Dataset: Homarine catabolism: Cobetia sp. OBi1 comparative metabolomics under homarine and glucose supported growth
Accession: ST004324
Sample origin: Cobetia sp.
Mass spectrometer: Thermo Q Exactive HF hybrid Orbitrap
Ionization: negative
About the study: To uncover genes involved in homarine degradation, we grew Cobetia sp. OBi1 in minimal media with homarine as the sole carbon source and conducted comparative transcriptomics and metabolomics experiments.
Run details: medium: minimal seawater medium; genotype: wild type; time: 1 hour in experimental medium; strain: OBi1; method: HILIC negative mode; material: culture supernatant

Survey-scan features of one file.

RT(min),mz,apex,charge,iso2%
2.23,167.997,4.9e5,-,-
2.25,186.113,2.5e6,1,-
2.25,228.034,8.0e5,-,-
2.28,238.095,8.4e5,-,-
2.34,83.024,1.2e6,-,-
2.34,96.976,6.5e5,-,-
2.34,194.906,4.5e5,-,-
2.35,411.058,6.4e5,-,-
2.37,80.964,9.9e5,-,-
2.38,61.987,4.3e6,-,-
2.38,131.071,6.7e5,-,-
2.40,166.054,1.5e6,-,-
2.41,114.935,1.2e6,-,-
2.41,95.979,9.8e5,-,-
2.41,154.947,5.5e5,-,-
2.44,339.905,4.9e5,-,-
2.46,172.957,1.5e6,-,-
2.49,337.907,9.0e5,-,-
2.49,65.013,5.0e5,-,-
2.50,114.935,1.4e6,-,-
2.50,116.934,7.0e5,-,-
2.52,139.965,4.9e6,1,5
2.63,96.976,6.7e5,-,-
2.69,133.991,6.9e5,-,-
2.72,65.013,5.5e5,-,-
2.81,80.964,9.5e5,-,-
2.87,65.013,5.7e5,-,-
3.01,136.991,7.8e5,-,-
3.03,129.060,6.1e6,1,-
3.03,61.987,4.4e6,-,-
3.04,114.935,6.5e5,-,-
3.07,61.987,4.3e6,-,-
3.10,215.002,1.1e6,1,-
3.12,131.071,4.7e5,-,-
3.18,80.964,1.0e6,-,-
3.20,61.987,4.3e6,-,-
3.23,135.944,8.9e5,-,-
3.26,61.987,4.5e6,-,-
3.26,107.035,7.9e5,-,-
3.37,95.979,1.0e6,-,-
3.46,61.987,4.4e6,-,-
3.58,91.029,8.8e5,-,-
3.60,107.035,1.4e6,-,-
3.60,132.056,6.4e5,-,-
3.60,120.056,4.6e5,-,-
3.61,83.024,1.5e6,-,-
3.61,65.013,9.0e5,-,-
3.61,92.024,6.9e5,-,-
3.61,145.051,6.7e5,-,-
3.61,81.045,4.5e5,-,-
3.63,95.979,1.1e6,-,-
3.63,190.002,5.0e5,2,-
3.66,80.964,9.2e5,-,-
3.72,65.013,4.6e5,-,-
3.74,227.997,1.2e6,-,-
3.74,96.976,7.2e5,-,-
3.77,107.035,1.1e6,-,-
3.77,132.056,7.3e5,-,-
3.77,91.029,5.8e5,-,-
3.77,120.056,5.7e5,-,-
3.81,115.026,4.0e6,1,-
3.81,114.019,2.3e6,-,-
3.84,107.035,1.4e6,-,-
3.84,95.979,9.8e5,-,-
3.84,132.056,9.4e5,-,-
3.84,120.056,6.2e5,-,-
3.86,122.024,4.6e6,1,-
3.94,235.954,5.9e5,-,-
4.10,96.976,6.8e5,-,-
4.13,179.087,1.4e6,-,-
4.13,61.978,7.7e5,-,-
4.16,107.035,2.1e6,-,-
4.16,132.056,9.6e5,-,-
4.16,145.051,8.8e5,-,-
4.16,91.029,8.4e5,-,-
4.16,120.056,7.2e5,-,-
4.16,131.036,6.2e5,-,-
4.16,171.067,5.4e5,-,-
4.16,105.045,5.3e5,-,-
4.16,163.062,4.9e5,-,-
4.16,134.035,4.7e5,-,-
4.23,83.024,2.0e6,-,-
4.23,65.013,8.1e5,-,-
4.23,92.024,7.5e5,-,-
4.23,133.051,6.6e5,-,-
4.23,121.051,5.2e5,-,-
4.23,82.029,4.6e5,-,-
4.26,61.978,9.5e5,-,-
4.29,248.894,9.3e5,-,-
4.32,61.862,6.5e5,-,-
4.38,83.024,2.2e6,-,-
4.38,107.035,1.6e6,-,-
4.38,132.056,4.7e5,-,-
4.44,209.949,6.4e5,-,-
4.45,61.978,1.5e6,-,-
4.53,61.862,8.7e5,-,-
4.55,161.913,6.7e5,-,-
4.61,61.996,1.8e6,-,-
4.61,107.035,1.7e6,-,-
4.64,62.113,1.4e6,-,-
4.64,61.862,1.3e6,-,-
4.64,311.170,6.5e5,-,-
4.67,62.991,1.6e6,-,-
4.70,322.070,6.0e5,-,-
4.71,61.987,1.2e9,-,-
4.71,63.991,1.0e7,-,-
4.71,62.984,5.7e6,-,-
4.74,273.077,6.0e5,-,-
4.74,62.023,5.4e5,-,-
4.76,61.997,1.5e6,-,-
4.76,124.983,7.5e5,-,-
4.79,146.965,2.2e6,-,-
4.82,227.618,4.8e5,-,-
4.85,61.862,7.8e5,-,-
4.86,107.035,1.8e6,-,-
4.86,61.978,1.3e6,-,-
4.86,91.029,6.2e5,-,-
4.88,179.087,2.6e6,-,-
4.88,325.185,6.0e5,-,-
4.94,200.002,9.5e5,-,-
4.96,215.074,4.6e5,-,-
5.02,89.023,2.7e6,-,-
5.06,235.954,7.4e5,-,-
5.09,80.964,1.0e6,-,-
5.11,96.976,6.6e5,-,-
5.15,91.029,7.0e5,-,-
5.21,83.024,1.8e6,-,-
5.21,107.035,1.4e6,-,-
5.21,120.056,5.4e5,-,-
5.23,65.013,1.1e6,-,-
5.23,132.056,8.1e5,-,-
5.23,92.024,7.5e5,-,-
5.23,145.051,6.8e5,-,-
5.23,81.045,5.9e5,-,-
5.23,68.013,5.9e5,-,-
5.23,82.029,5.0e5,-,-
5.23,136.051,4.9e5,-,-
5.23,133.051,4.8e5,-,-
5.23,111.055,4.6e5,-,-
5.23,123.056,4.6e5,-,-
5.23,148.051,4.6e5,-,-
5.23,121.051,4.5e5,-,-
5.23,163.062,4.5e5,-,-
5.27,96.976,6.4e5,-,-
5.33,107.035,1.2e6,-,-
5.33,132.056,6.7e5,-,-
5.33,145.051,6.2e5,-,-
5.33,120.056,4.8e5,-,-
5.46,135.944,7.1e5,-,-
5.52,96.976,7.5e5,-,-
5.56,92.050,8.4e5,-,-
5.65,200.002,2.0e7,1,5
6.00,96.976,6.4e5,-,-
6.02,65.013,5.8e5,-,-
6.03,107.035,1.0e6,-,-
6.03,91.029,6.3e5,-,-
6.03,132.056,5.8e5,-,-
6.13,95.979,1.0e6,-,-
6.13,96.976,6.6e5,-,-
6.16,80.964,9.8e5,-,-
6.22,235.954,6.6e5,-,-
6.24,135.944,7.3e5,-,-
6.25,107.035,1.1e6,-,-
6.25,132.056,5.8e5,-,-
6.29,80.964,8.3e5,-,-
6.46,172.991,6.5e6,1,5
6.63,96.976,8.2e5,-,-
6.65,128.035,6.3e5,-,-
6.66,95.979,1.1e6,-,-
6.76,83.024,1.5e6,-,-
6.76,145.051,5.3e5,-,-
6.79,95.979,1.1e6,-,-
6.87,107.035,1.0e6,1,-
6.91,80.964,9.5e5,-,-
6.99,132.056,7.1e5,-,-
7.02,61.987,4.1e7,-,-
7.04,332.860,4.6e5,1,-
7.05,78.918,3.3e6,-,-
7.05,76.969,2.8e6,-,-
7.05,75.008,1.0e6,-,-
7.07,80.916,4.0e6,-,-
7.07,254.882,8.3e5,-,-
7.07,252.885,7.7e5,-,-
7.28,61.987,6.4e6,-,-
7.37,116.928,5.5e5,-,-
7.39,80.964,6.9e5,-,-
7.40,95.979,1.2e6,-,-
7.42,228.034,7.2e5,1,-
7.52,95.979,1.1e6,-,-
7.66,107.035,1.6e6,1,-
7.66,120.056,5.6e5,-,-
7.66,131.036,4.6e5,-,-
7.71,96.976,8.4e5,-,-
7.71,165.981,5.8e5,-,-
7.74,83.024,1.7e6,-,-
7.75,411.058,1.3e6,1,-
7.78,172.958,3.4e6,-,-
7.78,96.976,7.7e5,-,-
7.80,237.092,1.1e7,1,-
7.80,167.997,7.7e5,-,-
7.83,91.029,7.1e5,-,-
7.84,239.088,5.2e5,1,-
7.86,137.986,3.6e6,-,-
7.91,96.976,8.0e5,-,-
7.92,166.054,1.5e6,-,-
7.94,154.947,1.4e6,-,-
8.11,132.056,1.3e6,-,-
8.11,91.029,1.0e6,-,-
8.11,145.051,9.2e5,-,-
8.11,65.013,6.6e5,-,-
8.11,82.029,4.6e5,-,-
8.11,148.051,4.5e5,-,-
8.13,286.913,9.9e5,-,-
8.14,210.932,1.3e6,-,-
8.19,208.935,2.9e6,-,-
8.22,107.035,1.5e6,1,-
8.22,145.051,7.7e5,-,-
8.22,92.024,5.0e5,-,-
8.23,132.056,9.9e5,-,-
8.23,120.056,4.8e5,-,-
8.23,131.036,4.5e5,-,-
8.38,61.987,5.3e6,-,-
8.39,110.975,6.1e5,-,-
8.42,80.964,1.6e6,-,-
8.44,187.097,7.6e5,1,-
8.53,96.976,7.8e5,-,-
8.61,137.940,9.6e5,-,-
8.62,176.994,9.8e5,2,-
8.73,61.987,5.4e6,-,-
8.89,96.976,6.8e5,-,-
8.92,116.928,6.6e5,-,-
8.92,167.057,5.0e5,-,-
8.98,129.019,5.7e5,-,-
9.03,159.077,7.3e5,-,-
9.09,96.977,7.3e5,-,-
9.15,230.013,4.1e6,1,4
9.15,115.003,1.5e6,1,-
9.16,96.976,7.3e5,-,-
9.21,92.024,5.7e5,-,-
9.21,68.013,4.5e5,-,-
9.23,107.036,9.4e5,-,-
9.27,80.964,9.5e5,-,-
9.32,107.035,1.5e6,1,-
9.32,145.051,5.9e5,-,-
9.34,61.987,5.0e6,-,-
9.34,80.964,1.0e6,-,-
9.34,96.976,7.7e5,-,-
9.35,75.008,4.6e5,-,-
9.37,95.975,1.7e6,-,-
9.41,131.036,4.7e5,-,-
9.41,120.056,4.7e5,-,-
9.46,61.987,4.6e6,-,-
9.46,141.066,3.2e6,1,-
9.46,96.976,7.8e5,-,-
9.49,83.024,1.2e6,-,-
9.49,65.013,4.7e5,-,-
9.50,80.964,8.8e5,-,-
9.53,95.979,1.3e6,-,-
9.55,145.051,5.3e5,-,-
9.59,137.940,1.3e6,-,-
9.61,135.944,3.2e6,-,-
9.73,145.051,5.5e5,-,-
9.75,128.032,2.6e6,-,-
9.87,96.976,8.4e5,-,-
9.89,137.940,1.2e6,1,-
10.00,96.976,7.5e5,-,-
10.06,91.029,9.4e5,-,-
10.06,82.029,5.1e5,-,-
10.08,61.987,4.5e6,-,-
10.12,80.964,1.0e6,-,-
10.17,96.976,8.5e5,-,-
10.19,65.013,9.2e5,-,-
10.19,194.906,5.4e5,-,-
10.23,107.035,2.1e6,1,-
10.23,83.024,1.4e6,-,-
10.23,132.056,1.2e6,1,-
10.23,91.029,9.6e5,1,-
10.23,131.036,5.6e5,-,-
10.23,148.051,5.2e5,-,-
10.23,120.056,5.1e5,-,-
10.23,92.024,4.9e5,-,-
10.23,157.051,4.9e5,-,-
10.23,163.062,4.6e5,-,-
10.25,145.051,1.0e6,-,-
10.25,105.045,5.6e5,-,-
10.25,134.035,4.9e5,-,-
10.30,95.979,1.1e6,-,-
10.36,107.036,1.1e6,-,-
10.44,91.029,8.9e5,-,-
10.44,68.013,5.7e5,-,-
10.46,165.019,5.2e6,1,-
10.47,121.029,2.0e6,1,-
10.47,95.979,1.2e6,-,-
10.63,107.035,1.7e6,-,-
10.63,131.036,5.8e5,-,-
10.63,171.067,5.0e5,-,-
10.64,292.892,4.6e5,-,-
10.67,61.987,8.2e6,-,-
10.67,96.976,7.5e5,-,-
10.73,96.976,8.1e5,-,-
10.75,80.964,8.7e5,-,-
10.78,91.029,8.8e5,-,-
10.78,82.029,4.5e5,-,-
10.80,107.035,1.8e6,-,-
10.87,351.042,3.9e6,1,2
10.90,229.018,1.1e6,-,-
11.06,157.061,6.8e5,-,-
11.15,65.013,9.5e5,-,-
11.21,135.944,1.0e6,-,-
11.21,80.964,9.7e5,-,-
11.23,145.051,6.9e5,-,-
11.31,91.029,7.9e5,-,-
11.31,65.013,6.0e5,-,-
11.31,92.024,5.6e5,-,-
11.34,102.055,7.5e5,-,-
11.35,146.045,6.3e6,1,-
11.35,128.034,7.8e5,-,-
11.44,80.964,1.3e6,-,-
11.46,96.976,7.0e5,-,-
11.46,174.954,6.0e5,-,-
11.49,154.947,3.0e6,-,-
11.51,172.957,8.5e6,-,-
11.51,232.925,1.4e6,-,-
11.51,310.903,6.7e5,1,-
11.58,61.987,4.3e6,-,-
11.58,173.957,8.7e5,-,-
11.62,96.976,8.2e5,-,-
11.63,94.980,2.3e7,-,-
11.63,95.979,1.2e6,-,-
11.65,105.045,5.0e5,-,-
11.70,61.987,4.4e6,-,-
11.73,83.024,2.0e6,1,-
11.73,65.013,8.9e5,-,-
11.73,92.024,7.1e5,-,-
11.73,136.051,6.0e5,-,-
11.73,68.013,5.9e5,-,-
11.73,82.029,5.2e5,-,-
11.97,61.987,3.9e6,-,-
12.02,77.054,4.5e5,-,-
12.05,121.044,7.4e6,1,1
12.05,61.987,4.1e6,-,-
12.05,171.016,2.0e6,1,5
12.05,80.964,9.5e5,-,-
12.08,107.035,2.0e6,-,-
12.08,91.029,8.3e5,-,-
12.08,145.051,8.0e5,-,-
12.08,120.056,5.5e5,-,-
12.08,131.036,4.8e5,-,-
12.10,132.056,1.3e6,1,-
12.10,121.051,4.7e5,-,-
12.16,61.987,3.6e6,-,-
12.19,80.964,9.5e5,-,-
12.24,61.987,3.9e6,-,-
12.24,131.036,6.0e5,-,-
12.26,145.051,9.1e5,1,-
12.26,148.051,5.6e5,-,-
12.35,61.996,7.3e5,-,-
12.38,255.233,2.9e6,1,-
12.38,283.265,1.8e6,1,-
12.38,325.185,8.9e5,-,-
12.38,311.170,8.9e5,-,-
12.38,339.201,4.6e5,-,-
12.40,352.147,8.8e5,-,-
12.40,416.146,5.5e5,-,-
12.40,82.029,5.1e5,-,-
12.41,353.150,6.8e6,-,-
12.43,375.132,4.5e5,-,-
12.48,107.035,2.4e6,-,-
12.48,91.029,9.7e5,-,-
12.48,120.056,6.4e5,-,-
12.48,157.051,5.3e5,-,-
12.48,171.067,5.0e5,-,-
12.64,65.013,5.4e5,-,-
12.65,83.024,1.1e6,1,-
12.65,133.013,5.5e5,-,-
12.69,80.964,1.0e6,-,-
12.72,61.987,3.5e6,-,-
12.72,91.029,7.1e5,-,-
12.92,61.996,6.5e5,-,-
12.94,91.029,7.2e5,-,-
12.96,83.024,1.2e6,-,-
13.08,76.969,7.9e5,-,-
13.13,135.944,7.7e5,-,-
13.15,61.987,2.9e6,-,-
13.27,374.952,5.6e5,-,-
13.29,99.989,2.3e6,-,-
13.31,200.986,1.8e7,1,4
13.32,155.988,8.4e5,1,-
13.34,61.996,6.2e5,-,-
13.40,61.987,5.6e6,-,-
13.40,204.497,5.4e5,-,-
13.45,132.056,1.3e6,-,-
13.45,122.035,4.7e5,-,-
13.47,61.987,3.4e6,-,-
13.51,91.029,1.0e6,-,-
13.51,65.013,7.6e5,-,-
13.51,148.051,5.6e5,-,-
13.51,68.013,5.0e5,-,-
13.55,135.944,1.0e6,-,-
13.58,90.970,6.1e5,-,-
